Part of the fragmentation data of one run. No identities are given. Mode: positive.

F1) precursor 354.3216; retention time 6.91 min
strong (>30%): 99.0648 131.0891 313.2926 314.2963 331.3043 332.3026 354.3183
medium (5-30%): 91.0527 113.0761 124.0865 129.0745 151.0915 151.1510 153.1610 181.0235 319.2652 335.2825 352.3542

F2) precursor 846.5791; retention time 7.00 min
strong (>30%): 846.5827
medium (5-30%): 87.0424 89.0577 89.0715 154.0154 158.1016 167.0302 173.0771 183.0600 203.1269 225.1322 261.1709 355.0433 385.1592 549.2076 631.7720 694.7642 833.6842

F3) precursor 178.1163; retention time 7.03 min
strong (>30%): 106.0068 119.0512
medium (5-30%): 120.0520 141.9602

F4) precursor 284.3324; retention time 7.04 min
strong (>30%): 284.3290
medium (5-30%): 85.1022 93.0695 100.0736 109.1005 133.0888 137.1325 142.9552 152.0621 205.1580 219.0899 221.2269 231.8842 242.2825 243.2259 267.0153 267.1134 267.1703

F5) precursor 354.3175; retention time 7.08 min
strong (>30%): 295.2820 313.2959 331.3064 354.3159
medium (5-30%): 75.0264 101.0450 125.1292 140.0693 141.1227 145.1085 147.0825 199.1684 210.0771 230.1458 306.2348 314.2938 332.2989 333.3038

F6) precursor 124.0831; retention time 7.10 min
strong (>30%): 82.0685 83.0601

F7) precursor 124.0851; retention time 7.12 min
strong (>30%): 124.0870
medium (5-30%): 90.9467 122.0249

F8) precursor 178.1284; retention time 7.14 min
strong (>30%): 99.1232 119.0474 120.0543
medium (5-30%): 91.0535

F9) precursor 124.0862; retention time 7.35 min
strong (>30%): 124.0867
medium (5-30%): 83.0646

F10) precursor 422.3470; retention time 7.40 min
strong (>30%): 195.1225 223.1211 378.3312 422.3467
medium (5-30%): 85.0992 87.0461 127.1104 133.0841 141.1665 177.1117 180.9160 184.2164 187.8725 209.1104 221.0572 229.1567 377.3222 405.3190

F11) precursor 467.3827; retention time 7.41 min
strong (>30%): 150.0939 239.1495 293.7727 421.3672 422.3529
medium (5-30%): 133.0865 172.1218 242.2843 267.1404 313.2030 343.0056 382.1600 403.8260 423.2403 461.8400 465.4191 465.4952 467.3819

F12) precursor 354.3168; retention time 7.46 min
strong (>30%): 117.0732 331.3026 354.3153
medium (5-30%): 75.0268 87.0456 99.0629 100.0768 113.0796 125.1318 129.0742 131.0873 147.0852 153.1600 253.1093 313.2970 315.2746 331.2449 332.2947

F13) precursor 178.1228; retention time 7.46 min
strong (>30%): 178.1199
medium (5-30%): 91.0565 119.0465 120.0468 138.0905

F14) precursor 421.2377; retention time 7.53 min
strong (>30%): 421.2327
medium (5-30%): 90.0579 146.9836 149.0213 191.0235 195.1232 195.2090 200.0560 221.0562 223.1140 249.1189 259.1194 314.8230 321.1419 367.2651 377.3230 405.3438 406.3258

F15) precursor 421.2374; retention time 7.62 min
strong (>30%): 421.2333
medium (5-30%): 133.0875 146.9809 153.0543 167.0524 177.1026 195.1228 196.1234 197.0471 203.0401 205.1065 221.0508 223.1188 321.1495 343.1777 359.2911 379.3052 405.3243

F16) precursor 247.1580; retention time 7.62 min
strong (>30%): 124.0859
medium (5-30%): 125.0855 148.0865 212.1463 218.9305 221.1534 247.1613
weak (<5%): 123.0792 123.0941 206.1392 207.1417 232.0859 245.1122

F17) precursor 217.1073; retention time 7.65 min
strong (>30%): 217.1035
medium (5-30%): 147.1086 169.9935 173.0953 176.0126 177.0762

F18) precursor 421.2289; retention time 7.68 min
strong (>30%): 421.2296
medium (5-30%): 107.0717 129.1264 146.9817 177.1169 195.1244 221.0538 223.1214 377.3249 405.3273
weak (<5%): 149.0240 265.2496 282.8134 321.1403 362.8440 386.1529 402.3706 407.3523

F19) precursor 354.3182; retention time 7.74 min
strong (>30%): 331.3030 332.3025 354.3207
medium (5-30%): 77.9081 99.0633 115.0778 147.0797 148.0829 167.1096 200.0847 310.3083 313.2915 314.2950 331.2325 333.3156 337.2620 349.3097 352.2769

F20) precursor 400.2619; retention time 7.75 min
strong (>30%): 199.0725 299.1625
medium (5-30%): 83.0882 101.0957 200.0724 296.3007 299.1156 300.1595 312.3049 400.2661
weak (<5%): 102.1040 210.1395 225.0858 236.9626 284.8051 300.0721 335.1651 347.9892

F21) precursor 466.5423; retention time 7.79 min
strong (>30%): 133.0833 150.0522 214.2527 239.1422 241.2267 242.2778 284.9789 299.1283 303.0891 421.3518 451.3867
medium (5-30%): 192.1119 207.0311 326.2995 331.0774 399.2507 444.2230 458.7902

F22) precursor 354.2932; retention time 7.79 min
strong (>30%): 331.3030
medium (5-30%): 77.0046 85.0475 99.0605 105.0559 111.1181 113.0754 114.0803 131.0752 132.0935 139.1481 148.0839 254.1444 277.1855 313.2902 314.2996 332.3151 349.3091

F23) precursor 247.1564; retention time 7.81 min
strong (>30%): 124.0865
medium (5-30%): 124.0618 125.0899 148.0817 165.1222 206.1372
weak (<5%): 121.0645 158.8928 171.1099 176.1211 185.1146 189.1147 203.1369 205.1360 212.1426 221.1438 225.9214

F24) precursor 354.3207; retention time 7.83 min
strong (>30%): 313.2975 331.3027
medium (5-30%): 75.0263 77.0073 113.0790 129.0728 132.0453 181.1719 184.1611 227.1087 227.1326 293.2766 295.2791 331.1464 332.3077 333.3126 338.3452 354.3195

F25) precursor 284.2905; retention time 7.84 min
strong (>30%): 284.2935
medium (5-30%): 81.0697 99.1164 102.0915 133.0856 201.8716 218.8695 242.2368 248.2493 274.1560

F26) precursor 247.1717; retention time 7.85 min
strong (>30%): 124.0862 247.1683
medium (5-30%): 83.0586 125.0882 148.0848 176.1322 185.1251 221.1541 229.1307
weak (<5%): 80.9475 114.9873 130.9998 166.1085 172.0857 188.0001 203.1402 212.1445 217.1104

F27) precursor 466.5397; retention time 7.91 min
strong (>30%): 466.5333
medium (5-30%): 89.0593 133.0812 177.1143 239.1528 242.2927 449.3886
weak (<5%): 227.2126 242.8549 248.9400 322.6833 328.9081 338.1717 351.2314 384.2774 399.2848 451.3663 464.3135

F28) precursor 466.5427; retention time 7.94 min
strong (>30%): 85.1023 87.0449 89.0613 133.0829 160.1399 213.2223 239.1520 242.2812 247.9477 267.1454 272.8853 281.2060 306.1786 362.1490 428.9453 447.7627 463.7884 464.8670

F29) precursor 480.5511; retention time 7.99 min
strong (>30%): 480.5511
medium (5-30%): 85.1027 89.0605 133.0891 149.0163 165.0869 222.9933 367.2037 413.3665 441.2676 446.7129 462.0876
weak (<5%): 177.1118 242.2789 382.8377 403.0889 447.0713 478.4233

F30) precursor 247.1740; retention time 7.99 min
strong (>30%): 124.0867
medium (5-30%): 83.0811 125.0910 165.1148 203.1371 206.1358 212.1466
weak (<5%): 123.1135 148.0834 185.1278 189.1165 190.0999

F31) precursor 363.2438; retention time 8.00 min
strong (>30%): 149.0239
medium (5-30%): 99.1168 111.0802 148.9971 150.0282 167.0277 185.0409 185.1960 237.8698 247.1333 255.9083 268.8388 321.2959 322.3482 361.2336 361.3625

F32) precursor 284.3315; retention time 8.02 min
strong (>30%): 284.3305
weak (<5%): 113.9634 124.1218 133.1054 149.1331 179.0728 180.1866 191.0551 205.1549 208.8885 216.9301 241.8767 243.2931 259.8922 266.1814

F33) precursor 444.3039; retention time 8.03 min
strong (>30%): 399.2488
medium (5-30%): 89.0611 143.0087 145.1232 177.1024 181.9462 182.9995 191.1054 199.0692 240.1536 299.1634 309.2554 400.2496 419.8309 420.2839 424.4398 441.2846 442.3808

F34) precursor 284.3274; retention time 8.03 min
strong (>30%): 139.0053 153.1306 183.0949 195.1306 203.8714 206.8542 215.0306 238.2169 242.2857 249.8814 260.0915

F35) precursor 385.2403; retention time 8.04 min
strong (>30%): 101.0542 130.0897 143.1203 193.9865 204.1308 317.8579 338.3408 369.2017 383.2773
medium (5-30%): 133.0895 175.1331 177.1416 232.1697 327.2717 339.3393 357.1343 367.2699 383.4004

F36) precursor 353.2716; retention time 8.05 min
strong (>30%): 331.3040
medium (5-30%): 95.0123 101.0400 107.0488 117.0715 168.0817 213.8820 230.1423 233.1868 235.1154 255.1361 309.3303 310.3148 313.2986 332.2917 347.2966 351.1773 353.2692

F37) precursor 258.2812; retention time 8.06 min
strong (>30%): 258.2805
medium (5-30%): 98.0354 153.0933 161.1208 171.0265 227.8705 229.0310 234.9108 238.9075 240.2653

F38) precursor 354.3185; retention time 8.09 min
strong (>30%): 313.3029 331.3015 354.3199
medium (5-30%): 95.0178 113.0803 125.1356 129.0739 194.0833 217.2560 255.1400 278.0219 294.0745 310.3021 313.2669 328.1751 332.3096 345.2468 352.3143

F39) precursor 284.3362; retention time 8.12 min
strong (>30%): 108.0430 157.1022 190.8729 199.0383 218.8681 219.8635 227.8603 231.9078 249.2208 260.8979 265.2542 269.1031 269.1721

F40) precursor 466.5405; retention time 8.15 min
strong (>30%): 466.5343
weak (<5%): 117.0893 127.1513 133.0849 141.1661 177.1134 223.0430 239.1513 242.2823 268.1465 284.2703 340.3171 361.3303 399.2022 418.1875 423.3287 449.3845 451.3685

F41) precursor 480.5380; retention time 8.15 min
strong (>30%): 112.0321 115.0786 130.0560 133.0835 162.9046 169.0285 185.1083 223.0616 228.2331 228.2569 283.2670 285.0100 285.1900 299.0648 392.7805 421.2646 465.4331 478.3189

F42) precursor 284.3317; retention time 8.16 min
strong (>30%): 284.3309
weak (<5%): 95.0470 109.0635 128.1462 133.0056 133.0886 149.0492 152.0605 153.1248 202.8947 213.8900 215.8879 233.8946 241.8777 243.1361 259.8434 261.9479 267.0810

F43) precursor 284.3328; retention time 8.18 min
strong (>30%): 284.3329
medium (5-30%): 121.1018
weak (<5%): 113.9597 130.0770 142.9225 161.1150 186.0321 221.1481 241.8718 242.2866 243.2889 247.2408 256.9601 259.8976 260.8659 267.1545 271.6961 272.2910

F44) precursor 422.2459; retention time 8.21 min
strong (>30%): 146.9861 203.0463 221.0594 321.1443
medium (5-30%): 127.1097 133.0685 149.0229 171.1404 195.1223 205.1097 212.0559 223.1144 322.1501 338.8158 404.8428 405.3319 407.3365 414.7845

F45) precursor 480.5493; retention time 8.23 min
strong (>30%): 480.5508
medium (5-30%): 89.0563 97.1004 103.0391 134.9886 156.8922 166.9931 178.8839 203.1882 209.0606 262.1639 283.0496 368.2690 381.1105 418.1193 441.2946 461.3541 479.0034

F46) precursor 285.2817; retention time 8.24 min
strong (>30%): 130.9406 135.0626 185.8686 212.8782 230.7722 237.8795 261.8924 285.2849

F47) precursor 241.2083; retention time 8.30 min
strong (>30%): 85.1032 241.2053
medium (5-30%): 99.1154 111.1196 123.1130 131.0026 142.1589 190.8688 195.1407 196.1190 197.0164 223.1487 232.8948 233.0494

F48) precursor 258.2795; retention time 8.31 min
strong (>30%): 258.2809
medium (5-30%): 83.0867 149.9998 160.9101 192.9935 204.9188 228.8862 233.9402
weak (<5%): 240.2623

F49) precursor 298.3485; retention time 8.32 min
strong (>30%): 298.3456
medium (5-30%): 101.0779 239.0978 263.7099 271.0875 283.1735 296.3190
weak (<5%): 101.1001 129.0831 139.8885 158.1941 162.9014 177.1642 183.1855 199.0560 199.0785 209.8492 253.8935

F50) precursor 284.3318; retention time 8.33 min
strong (>30%): 284.3311
weak (<5%): 85.0737 93.0704 159.0959 195.1177 200.8677 224.9407 228.8663 241.8606 282.8167

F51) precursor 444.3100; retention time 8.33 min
strong (>30%): 299.1608 399.2507
medium (5-30%): 101.0957 141.1660 143.0118 145.1164 199.0708 201.1140 237.0570 271.1239 300.1666 345.3145 400.2574 401.2482 421.7913 436.1806 441.2959 442.3175

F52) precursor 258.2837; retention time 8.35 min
strong (>30%): 80.9420 155.1767 190.8696 200.8677 207.1444 207.8887 215.8787 240.2741 241.8584

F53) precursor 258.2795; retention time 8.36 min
strong (>30%): 258.2766
medium (5-30%): 131.0450 148.1260 240.2683
weak (<5%): 80.1095 146.0782 176.0883 178.1057 189.8658 221.2005 241.1570

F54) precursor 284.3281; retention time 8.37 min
strong (>30%): 284.3312
weak (<5%): 126.0578 133.0827 135.1149 149.0926 160.8764 177.8913 200.8678 204.9105 218.8666 220.8990 259.8941 265.1145

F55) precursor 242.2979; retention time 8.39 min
strong (>30%): 81.0724 85.1031 123.1212 140.1448 142.1555 143.1635 184.2023 186.2250 197.0799 218.8684 220.8993 240.7900

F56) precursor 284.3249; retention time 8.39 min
strong (>30%): 83.0855 133.0816 156.1382 190.8705 201.8672 208.8803 213.8985 218.8730 241.2685 241.8773 249.9130 251.9699 259.8906 279.9021
medium (5-30%): 131.0712 187.0709 200.8660 242.2902

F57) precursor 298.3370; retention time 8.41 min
strong (>30%): 89.0581 97.0997 144.9748 155.8825 186.2198 199.0689 214.8629 234.9158 241.0736 280.2206 283.1746 294.8423

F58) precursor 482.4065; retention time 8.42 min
strong (>30%): 480.5525
medium (5-30%): 89.0578 99.0428 228.9780 229.2418 246.2375 254.2812 263.2314 281.0866 283.1714 283.2473 287.8213 302.8361 346.9381 391.3058 464.4486 480.2530 480.4115

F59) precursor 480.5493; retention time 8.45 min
strong (>30%): 480.5471
medium (5-30%): 177.1087 326.9433 431.3924 465.3806 466.3921
weak (<5%): 103.0745 117.0899 133.0865 147.0858 226.8875 229.2201 287.9147 378.7611 441.2589 441.2951 464.0169 466.3481

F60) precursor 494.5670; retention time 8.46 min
strong (>30%): 494.5675
medium (5-30%): 83.0851 101.0735 133.0871 184.0739 195.0056 199.0300 223.1178 261.1633 268.2628 285.2812 311.3129 325.1357 429.0123 439.1062 479.3987 491.4919 492.5515

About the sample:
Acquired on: maXis
Study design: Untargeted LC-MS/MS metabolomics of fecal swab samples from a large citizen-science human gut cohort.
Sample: run type: blank
Project: AmericanGut3K dataset
Keywords: Fecal
